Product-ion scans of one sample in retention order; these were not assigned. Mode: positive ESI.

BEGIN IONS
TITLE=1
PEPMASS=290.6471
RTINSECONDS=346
104.105 484
105.107 302
124.999 461
132.992 344
163.041 235
180.957 261
184.075 999
198.968 245
206.065 226
240.102 363
END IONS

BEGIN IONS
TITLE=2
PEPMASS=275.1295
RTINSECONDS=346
97.028 188
107.087 178
112.990 254
119.086 255
131.002 999
147.029 210
149.014 297
156.039 278
191.021 247
203.023 288
END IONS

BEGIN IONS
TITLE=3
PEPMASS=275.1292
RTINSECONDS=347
95.083 183
131.001 999
147.032 243
149.012 341
152.942 147
156.035 632
194.097 190
203.026 166
227.025 161
233.029 168
END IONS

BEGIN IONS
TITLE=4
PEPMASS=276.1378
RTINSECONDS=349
98.977 280
99.985 231
105.068 308
131.000 483
147.030 326
149.011 331
156.035 999
158.996 244
170.953 236
203.022 275
END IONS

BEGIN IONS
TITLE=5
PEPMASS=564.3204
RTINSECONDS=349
104.106 269
146.981 176
281.147 72
325.134 74
359.257 170
381.194 75
381.245 80
385.113 78
505.228 999
506.234 393
END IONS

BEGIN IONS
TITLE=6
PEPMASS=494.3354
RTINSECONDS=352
104.108 168
123.040 99
184.049 99
184.075 999
195.096 96
245.071 121
311.263 104
330.402 120
360.826 98
373.221 104
END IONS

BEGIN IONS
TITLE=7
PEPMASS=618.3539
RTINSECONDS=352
317.249 196
341.173 145
359.293 223
377.305 159
433.328 999
434.330 297
435.333 206
451.346 177
533.280 204
537.789 140
END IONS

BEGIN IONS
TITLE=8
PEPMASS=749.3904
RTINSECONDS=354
293.131 770
296.100 662
321.206 607
385.180 999
401.225 796
407.198 648
491.964 959
536.769 918
674.649 729
747.397 634
END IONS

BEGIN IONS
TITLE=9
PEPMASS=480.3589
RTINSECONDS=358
104.107 999
105.107 215
107.961 228
184.073 655
185.076 232
241.059 211
265.153 232
421.224 249
431.651 269
478.340 249
END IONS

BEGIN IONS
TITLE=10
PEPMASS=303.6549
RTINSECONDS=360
104.109 517
112.990 308
124.998 440
162.947 311
166.064 290
180.956 353
181.027 464
184.072 590
210.963 322
240.099 999
END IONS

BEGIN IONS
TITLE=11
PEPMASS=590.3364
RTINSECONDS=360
146.981 999
207.999 105
385.274 330
386.272 211
405.296 257
406.288 86
407.254 448
408.265 125
531.247 746
532.250 229
END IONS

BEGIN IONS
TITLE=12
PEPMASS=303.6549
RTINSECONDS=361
104.106 330
124.997 257
181.028 254
184.072 999
208.007 161
212.234 300
240.100 440
269.912 164
285.172 161
299.135 237
END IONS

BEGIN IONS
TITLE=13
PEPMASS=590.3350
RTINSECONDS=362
146.982 999
182.113 97
201.169 97
349.165 98
385.276 307
405.297 323
407.253 474
531.247 500
532.255 180
590.331 112
END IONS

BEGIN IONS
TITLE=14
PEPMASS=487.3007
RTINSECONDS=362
184.070 757
287.132 956
317.078 899
321.360 999
326.255 828
347.044 800
357.221 885
363.170 785
418.212 785
427.269 871
END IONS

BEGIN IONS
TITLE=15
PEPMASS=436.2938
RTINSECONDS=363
184.073 130
184.108 56
233.116 61
264.269 999
265.266 241
282.279 502
283.281 178
335.216 65
362.250 264
363.247 85
END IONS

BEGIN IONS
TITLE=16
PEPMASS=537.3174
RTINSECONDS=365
124.993 568
132.064 447
177.051 432
225.164 477
250.056 447
277.134 999
286.104 560
339.116 492
375.250 681
401.688 621
END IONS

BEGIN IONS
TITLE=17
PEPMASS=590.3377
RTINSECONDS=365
104.105 332
141.053 51
146.980 130
184.072 63
385.277 66
407.255 85
525.270 54
528.333 52
531.245 999
532.251 244
END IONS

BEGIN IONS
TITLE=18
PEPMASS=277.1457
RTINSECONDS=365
94.013 230
112.991 320
117.025 213
118.026 222
131.001 426
147.030 469
149.013 256
156.035 999
203.022 294
235.047 279
END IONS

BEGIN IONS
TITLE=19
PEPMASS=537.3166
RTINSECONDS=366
177.085 611
185.046 621
205.206 592
277.134 999
279.115 630
298.942 854
303.152 708
399.206 660
461.216 679
535.318 630
END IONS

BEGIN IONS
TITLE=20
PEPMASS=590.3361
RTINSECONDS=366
104.104 221
106.050 213
146.980 190
155.069 221
207.999 235
331.267 193
387.298 227
410.297 193
531.251 999
532.247 685
END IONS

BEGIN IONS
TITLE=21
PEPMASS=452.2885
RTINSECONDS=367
193.077 196
237.218 202
250.900 206
270.920 250
272.962 202
280.264 324
311.255 999
312.253 424
325.102 225
376.975 215
END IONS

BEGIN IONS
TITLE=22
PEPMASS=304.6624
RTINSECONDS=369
125.000 482
136.122 264
139.028 325
159.118 276
184.075 999
210.966 417
213.243 310
220.115 333
240.096 754
241.102 333
END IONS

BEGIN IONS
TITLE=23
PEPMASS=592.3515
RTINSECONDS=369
74.956 237
110.020 191
146.980 673
164.992 170
301.152 186
387.289 447
409.267 334
410.277 178
533.264 999
534.276 245
END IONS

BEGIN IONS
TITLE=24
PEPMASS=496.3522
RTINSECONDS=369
123.122 74
124.998 143
147.082 74
184.073 999
185.072 126
225.946 97
313.093 80
313.277 105
421.220 74
463.291 74
END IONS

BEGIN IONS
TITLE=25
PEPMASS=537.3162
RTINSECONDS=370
132.063 927
135.120 927
178.106 854
185.049 825
205.120 999
291.175 883
303.162 970
448.007 912
459.867 883
462.328 927
END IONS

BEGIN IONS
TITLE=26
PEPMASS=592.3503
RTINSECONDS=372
104.108 175
120.961 177
261.156 175
387.290 442
447.051 169
489.228 284
533.263 999
534.270 445
535.277 262
592.344 333
END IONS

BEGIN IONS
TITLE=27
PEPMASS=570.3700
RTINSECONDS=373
95.085 40
104.106 564
105.069 40
105.109 94
146.983 64
184.074 999
185.076 105
258.108 70
387.290 125
553.352 48
END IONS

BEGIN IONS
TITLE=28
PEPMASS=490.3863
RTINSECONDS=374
104.105 999
132.102 670
133.102 277
178.110 515
179.104 247
277.154 272
305.113 324
352.180 264
416.363 255
460.038 281
END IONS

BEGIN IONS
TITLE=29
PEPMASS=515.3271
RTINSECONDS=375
104.107 990
191.042 319
313.272 452
363.299 297
394.935 306
422.443 301
454.273 310
459.248 999
460.248 342
515.330 365
END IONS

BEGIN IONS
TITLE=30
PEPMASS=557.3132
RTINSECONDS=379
123.119 139
221.225 145
239.237 463
240.239 115
257.244 297
275.262 140
313.274 999
314.278 270
315.277 181
331.288 121
END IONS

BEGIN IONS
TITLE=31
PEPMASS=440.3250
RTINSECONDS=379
142.025 32
155.009 63
266.284 999
267.287 172
284.294 246
285.299 91
316.126 30
364.259 83
366.278 32
438.291 34
END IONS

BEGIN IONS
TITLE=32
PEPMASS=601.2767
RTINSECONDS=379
145.098 885
198.106 809
239.079 847
288.999 859
307.010 847
313.178 898
318.007 822
350.139 999
353.110 834
452.483 822
END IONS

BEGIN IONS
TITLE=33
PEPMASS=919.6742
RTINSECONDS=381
460.290 35
482.259 105
482.360 999
483.266 51
483.360 275
484.361 69
504.340 49
END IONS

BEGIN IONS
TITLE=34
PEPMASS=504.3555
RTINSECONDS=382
104.107 264
105.109 37
131.066 38
146.982 108
401.243 54
445.268 999
446.270 236
447.273 61
461.260 36
493.179 42
END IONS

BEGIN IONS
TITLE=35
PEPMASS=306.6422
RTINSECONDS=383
135.120 287
136.929 999
154.941 582
180.957 238
184.077 236
192.958 577
210.967 344
213.978 260
228.980 427
240.097 361
END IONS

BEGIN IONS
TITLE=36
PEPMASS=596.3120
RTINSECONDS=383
120.966 128
146.981 136
184.072 94
207.998 999
389.304 464
390.307 105
411.289 84
491.253 80
509.266 137
536.281 100
END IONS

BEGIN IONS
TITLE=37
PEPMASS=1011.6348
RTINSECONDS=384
159.089 167
260.056 174
389.299 214
438.296 999
439.292 194
482.384 155
550.214 155
572.372 321
573.384 172
574.319 165
END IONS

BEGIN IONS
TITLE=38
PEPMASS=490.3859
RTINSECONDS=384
104.107 999
132.098 420
219.171 100
239.026 101
280.966 128
283.192 103
291.104 98
327.924 107
347.207 130
377.267 112
END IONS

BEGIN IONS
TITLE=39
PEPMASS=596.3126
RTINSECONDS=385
120.964 223
131.085 112
146.980 287
207.998 999
209.004 115
389.305 415
390.307 143
535.280 234
536.285 113
594.361 174
END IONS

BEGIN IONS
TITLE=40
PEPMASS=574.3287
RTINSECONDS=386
96.090 40
117.070 40
121.102 40
133.098 58
184.073 999
185.077 133
185.130 41
389.304 815
390.309 227
403.305 47
END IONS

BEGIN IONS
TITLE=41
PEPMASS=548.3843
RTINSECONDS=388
109.095 99
184.074 999
185.077 135
233.116 100
258.113 102
287.917 113
298.928 95
307.114 97
382.057 102
391.812 95
END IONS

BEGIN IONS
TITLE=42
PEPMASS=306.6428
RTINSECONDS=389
106.050 340
118.922 469
136.932 547
154.942 999
172.958 306
184.072 513
192.958 700
210.968 550
228.978 445
239.085 367
END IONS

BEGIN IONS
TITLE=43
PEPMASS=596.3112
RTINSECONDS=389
120.963 444
189.986 300
207.998 776
389.310 368
429.289 370
491.244 316
509.261 999
510.269 844
535.279 283
536.294 250
END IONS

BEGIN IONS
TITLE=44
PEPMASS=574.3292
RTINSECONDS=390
98.984 201
133.100 161
145.100 191
155.010 161
173.021 371
184.072 426
203.182 184
315.265 233
389.303 999
390.305 327
END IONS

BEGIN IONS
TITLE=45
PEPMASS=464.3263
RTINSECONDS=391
139.004 210
139.105 186
213.141 189
277.150 204
292.304 999
293.306 414
310.313 210
311.314 204
315.117 229
445.291 204
END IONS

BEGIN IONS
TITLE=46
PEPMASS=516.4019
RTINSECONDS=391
104.107 999
121.103 421
139.070 397
140.073 345
203.050 479
276.074 456
293.138 374
347.226 351
368.135 345
498.305 339
END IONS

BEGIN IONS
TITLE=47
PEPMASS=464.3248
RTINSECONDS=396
110.118 54
124.014 81
292.300 999
293.301 356
294.319 60
310.311 651
311.315 116
390.275 254
446.302 86
447.305 72
END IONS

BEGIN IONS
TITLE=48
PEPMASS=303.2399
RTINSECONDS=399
91.054 483
105.068 752
115.055 321
117.069 678
118.074 376
119.088 699
129.069 681
131.085 999
145.102 559
159.117 360
END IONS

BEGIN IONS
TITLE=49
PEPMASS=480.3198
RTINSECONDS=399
97.100 199
155.008 193
165.082 205
277.177 205
283.267 297
308.292 613
339.294 999
340.282 220
341.295 199
478.379 205
END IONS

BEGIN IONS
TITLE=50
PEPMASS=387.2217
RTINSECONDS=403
117.070 175
134.998 179
149.093 185
256.923 204
263.097 175
320.854 182
324.326 999
325.327 233
327.148 182
331.199 204
END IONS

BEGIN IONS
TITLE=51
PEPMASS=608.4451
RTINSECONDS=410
124.998 108
184.073 999
185.073 95
186.079 54
282.044 55
333.240 55
357.126 56
460.941 67
605.423 67
606.421 100
END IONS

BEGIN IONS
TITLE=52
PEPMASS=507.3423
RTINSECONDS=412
95.087 794
184.178 999
197.074 692
300.918 807
361.181 807
366.831 743
415.797 717
449.244 781
465.281 858
505.716 755
END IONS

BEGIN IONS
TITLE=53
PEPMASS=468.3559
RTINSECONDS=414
155.010 72
294.316 999
295.319 310
296.322 37
312.325 184
313.327 91
314.334 33
392.294 35
448.317 39
466.332 47
END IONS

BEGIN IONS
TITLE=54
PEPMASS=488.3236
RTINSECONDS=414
120.966 149
145.997 86
176.992 647
192.957 70
294.316 79
365.302 105
427.259 136
445.267 999
446.273 322
447.279 87
END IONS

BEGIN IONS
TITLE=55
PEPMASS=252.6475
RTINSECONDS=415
93.069 141
118.920 189
136.931 999
154.939 453
162.949 244
164.928 162
192.119 146
192.961 246
201.084 152
210.967 241
END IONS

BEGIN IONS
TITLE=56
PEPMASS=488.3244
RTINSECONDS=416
120.965 111
136.931 49
176.992 537
195.003 129
210.965 51
294.316 62
365.300 180
427.258 172
445.268 999
446.272 258
END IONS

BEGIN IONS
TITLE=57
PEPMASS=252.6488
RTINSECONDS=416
118.920 268
122.916 162
136.930 999
154.942 402
162.943 209
172.950 275
173.085 160
174.948 218
176.109 167
208.958 147
END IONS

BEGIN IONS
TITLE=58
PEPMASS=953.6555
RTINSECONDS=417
143.075 81
159.967 94
368.220 89
428.263 83
445.262 252
488.313 999
488.470 79
489.318 225
491.320 87
719.218 87
END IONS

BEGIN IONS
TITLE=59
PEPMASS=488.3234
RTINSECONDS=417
145.997 66
176.993 486
177.997 68
195.003 120
294.309 68
365.305 60
366.298 81
445.269 999
446.268 295
447.271 117
END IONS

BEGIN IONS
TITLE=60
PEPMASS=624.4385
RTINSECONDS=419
184.072 999
185.076 155
209.087 119
263.025 106
351.179 113
372.921 111
450.880 113
522.885 130
567.248 106
622.372 110
END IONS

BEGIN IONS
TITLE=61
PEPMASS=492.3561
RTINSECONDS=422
123.111 209
187.161 193
258.141 222
264.088 222
279.207 193
320.333 999
321.333 438
338.342 581
432.717 193
446.275 246
END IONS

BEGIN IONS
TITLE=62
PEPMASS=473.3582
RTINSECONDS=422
151.040 752
195.015 682
204.926 858
224.903 740
253.082 999
258.903 634
295.247 811
311.177 646
335.883 728
439.250 646
END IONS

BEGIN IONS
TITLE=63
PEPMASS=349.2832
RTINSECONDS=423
107.083 50
109.065 61
109.102 54
123.079 549
124.085 63
135.078 46
179.142 999
180.146 167
193.156 49
293.211 220
END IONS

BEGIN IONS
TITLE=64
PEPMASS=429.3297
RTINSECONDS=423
151.023 878
170.999 893
191.064 848
215.183 833
224.095 878
292.168 924
301.062 999
349.194 878
370.871 878
389.252 924
END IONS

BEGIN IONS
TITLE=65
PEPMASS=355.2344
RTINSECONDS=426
103.061 759
109.026 653
122.093 577
145.100 999
149.121 692
160.125 749
171.122 672
214.127 701
261.220 586
324.227 615
END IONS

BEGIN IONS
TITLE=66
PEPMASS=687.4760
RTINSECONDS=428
133.069 153
133.088 145
227.961 138
355.223 999
356.229 370
379.246 145
399.938 181
401.237 150
510.800 145
617.397 163
END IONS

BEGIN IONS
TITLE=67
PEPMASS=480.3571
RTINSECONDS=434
104.108 125
139.077 119
236.979 116
252.128 129
296.882 114
308.331 999
309.335 256
326.343 277
343.934 110
406.304 265
END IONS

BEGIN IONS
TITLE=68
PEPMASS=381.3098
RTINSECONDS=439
179.143 999
180.148 294
233.189 299
251.205 324
293.211 321
294.210 296
303.269 590
331.267 351
332.265 307
349.274 365
END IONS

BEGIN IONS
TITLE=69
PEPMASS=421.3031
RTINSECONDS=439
99.063 116
125.020 116
144.107 131
149.124 116
159.112 121
219.101 142
239.150 121
332.189 190
385.268 121
403.280 999
END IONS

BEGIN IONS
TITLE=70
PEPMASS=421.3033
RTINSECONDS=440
123.118 207
137.096 232
139.082 232
149.023 204
204.110 257
228.136 207
239.147 244
386.278 326
403.280 999
404.282 470
END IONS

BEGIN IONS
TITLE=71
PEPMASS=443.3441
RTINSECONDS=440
154.143 849
155.002 999
180.141 866
247.880 982
262.980 916
313.157 866
339.042 866
356.773 899
411.245 849
413.265 932
END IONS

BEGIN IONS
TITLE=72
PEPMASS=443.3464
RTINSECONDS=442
129.053 743
145.098 810
181.075 783
205.055 729
231.046 756
248.999 999
256.948 688
282.142 702
303.360 837
315.086 756
END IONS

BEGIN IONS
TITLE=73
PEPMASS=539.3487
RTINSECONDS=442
97.100 95
111.114 101
135.115 228
139.110 119
213.153 94
221.141 95
293.283 145
367.321 999
368.322 221
382.139 103
END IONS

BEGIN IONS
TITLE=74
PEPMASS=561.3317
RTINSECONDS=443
195.002 999
196.006 230
331.271 139
367.322 845
368.317 134
384.079 157
392.042 147
420.800 134
500.343 159
511.768 180
END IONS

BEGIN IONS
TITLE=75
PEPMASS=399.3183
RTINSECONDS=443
137.134 722
181.123 763
185.133 736
211.151 833
229.120 805
250.182 875
251.159 805
251.840 819
278.889 763
315.148 999
END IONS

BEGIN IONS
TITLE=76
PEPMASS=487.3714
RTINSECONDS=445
109.063 927
279.078 913
319.165 771
427.254 742
429.231 728
443.222 742
445.256 842
471.323 999
472.278 827
485.308 870
END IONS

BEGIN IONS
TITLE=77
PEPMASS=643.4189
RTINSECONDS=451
95.084 52
339.232 64
341.178 999
341.235 45
342.182 236
343.187 53
359.188 149
359.232 47
360.202 75
399.242 50
END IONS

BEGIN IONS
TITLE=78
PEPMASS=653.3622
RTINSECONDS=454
393.245 387
531.325 337
557.302 425
575.306 643
576.320 398
593.324 666
594.338 547
609.363 383
635.333 999
636.333 318
END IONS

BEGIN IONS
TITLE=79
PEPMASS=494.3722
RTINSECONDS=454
98.980 138
142.026 169
155.009 275
217.199 123
322.346 999
323.349 234
340.357 579
341.362 207
420.325 147
477.351 186
END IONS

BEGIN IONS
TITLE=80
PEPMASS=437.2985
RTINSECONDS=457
107.965 128
123.115 119
194.135 154
275.126 143
332.206 119
349.196 182
403.280 999
403.332 221
404.289 358
421.198 126
END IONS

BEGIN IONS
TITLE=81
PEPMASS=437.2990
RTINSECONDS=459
155.006 136
223.991 136
347.771 124
349.195 760
350.199 194
380.227 126
390.313 126
392.282 136
403.281 999
404.286 205
END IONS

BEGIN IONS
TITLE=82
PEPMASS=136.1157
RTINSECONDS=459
91.056 152
92.049 138
93.054 44
106.065 240
118.058 110
120.080 350
121.088 999
122.094 210
123.098 121
134.093 246
END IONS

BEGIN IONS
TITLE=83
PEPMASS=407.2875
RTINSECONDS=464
98.105 177
111.079 154
133.106 151
163.075 157
184.079 157
188.914 183
247.207 160
283.176 157
295.152 999
316.859 163
END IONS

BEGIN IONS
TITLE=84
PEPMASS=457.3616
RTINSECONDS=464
87.046 769
104.104 999
112.014 884
120.974 666
168.107 718
177.083 692
187.110 718
194.002 679
263.193 769
364.020 692
END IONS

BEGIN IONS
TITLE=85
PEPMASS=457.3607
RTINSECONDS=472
133.973 411
145.045 434
167.071 434
235.119 418
343.193 999
345.192 589
374.216 503
387.228 496
441.228 496
455.352 472
END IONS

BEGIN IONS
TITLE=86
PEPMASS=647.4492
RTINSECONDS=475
327.224 155
343.195 999
344.196 377
361.200 350
362.207 119
371.197 101
376.318 117
380.216 95
547.389 104
645.408 167
END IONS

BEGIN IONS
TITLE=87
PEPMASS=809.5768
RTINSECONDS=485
184.077 115
226.953 115
294.943 117
403.278 496
404.280 166
427.247 165
428.248 86
429.260 999
430.259 335
431.304 88
END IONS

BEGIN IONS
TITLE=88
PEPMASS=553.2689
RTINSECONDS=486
184.086 677
249.102 643
249.171 632
255.122 735
349.208 643
373.246 712
403.662 608
419.146 586
551.324 999
551.380 632
END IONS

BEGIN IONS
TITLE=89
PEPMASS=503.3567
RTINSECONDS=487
107.969 666
125.095 682
165.012 825
267.127 999
318.984 983
340.289 777
373.258 634
389.295 792
436.214 904
501.338 951
END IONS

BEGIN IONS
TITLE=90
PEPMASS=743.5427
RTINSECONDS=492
158.961 97
184.076 107
200.955 101
265.971 111
302.020 123
346.211 113
383.256 999
384.255 469
385.078 99
739.394 105
END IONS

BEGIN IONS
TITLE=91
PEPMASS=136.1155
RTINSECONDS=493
104.073 144
105.044 132
106.067 315
107.070 112
119.040 105
120.078 999
121.088 805
122.094 246
134.097 240
136.113 468
END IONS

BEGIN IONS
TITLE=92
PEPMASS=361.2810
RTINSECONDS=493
59.926 642
95.084 622
100.938 724
116.947 622
117.068 652
119.086 622
123.083 622
179.141 999
191.873 652
193.160 642
END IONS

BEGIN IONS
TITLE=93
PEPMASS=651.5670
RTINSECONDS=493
184.075 141
215.942 171
222.139 163
235.171 141
294.936 237
311.925 168
335.270 141
337.269 999
338.274 334
383.250 141
END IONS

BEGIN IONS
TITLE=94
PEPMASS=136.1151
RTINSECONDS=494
103.053 108
104.047 112
108.080 108
118.060 110
120.080 601
121.087 999
122.090 185
133.087 106
134.096 280
136.112 556
END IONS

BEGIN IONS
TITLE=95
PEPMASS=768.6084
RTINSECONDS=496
81.947 140
104.100 174
135.005 143
184.074 999
185.086 152
221.179 152
227.949 143
288.931 168
303.030 182
475.102 154
END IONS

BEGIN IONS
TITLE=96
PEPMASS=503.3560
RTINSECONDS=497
109.101 999
168.988 786
205.100 983
265.101 835
278.115 786
309.193 885
356.296 835
363.211 786
461.164 868
470.373 885
END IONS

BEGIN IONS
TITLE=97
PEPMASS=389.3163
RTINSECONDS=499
91.051 147
95.086 154
123.082 492
135.080 220
145.101 178
147.117 151
177.130 204
179.141 999
180.148 284
193.157 187
END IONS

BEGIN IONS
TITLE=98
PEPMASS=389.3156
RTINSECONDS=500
91.053 173
107.082 218
121.101 252
135.081 163
145.106 158
149.023 190
177.130 231
179.143 999
205.160 171
206.163 201
END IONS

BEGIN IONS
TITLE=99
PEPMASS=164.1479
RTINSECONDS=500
108.081 108
119.063 166
131.071 128
134.096 265
135.103 999
136.107 179
147.085 142
147.105 165
148.113 108
149.121 128
END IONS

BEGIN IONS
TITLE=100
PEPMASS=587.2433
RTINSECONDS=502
150.127 488
164.104 422
175.956 444
181.129 422
369.968 555
483.223 518
485.314 444
511.212 999
527.209 474
543.254 503
END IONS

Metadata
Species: Acropora yongei
Acquired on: maXis
Preparation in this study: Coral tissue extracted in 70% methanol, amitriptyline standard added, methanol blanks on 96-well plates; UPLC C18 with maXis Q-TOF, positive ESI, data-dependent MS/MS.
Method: C18 UPLC, positive ESI, maXis Q-TOF
Material: coral tissue extract
Extract: 70% methanol
Project: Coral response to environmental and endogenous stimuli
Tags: coral, bleaching, growth, ontogeny
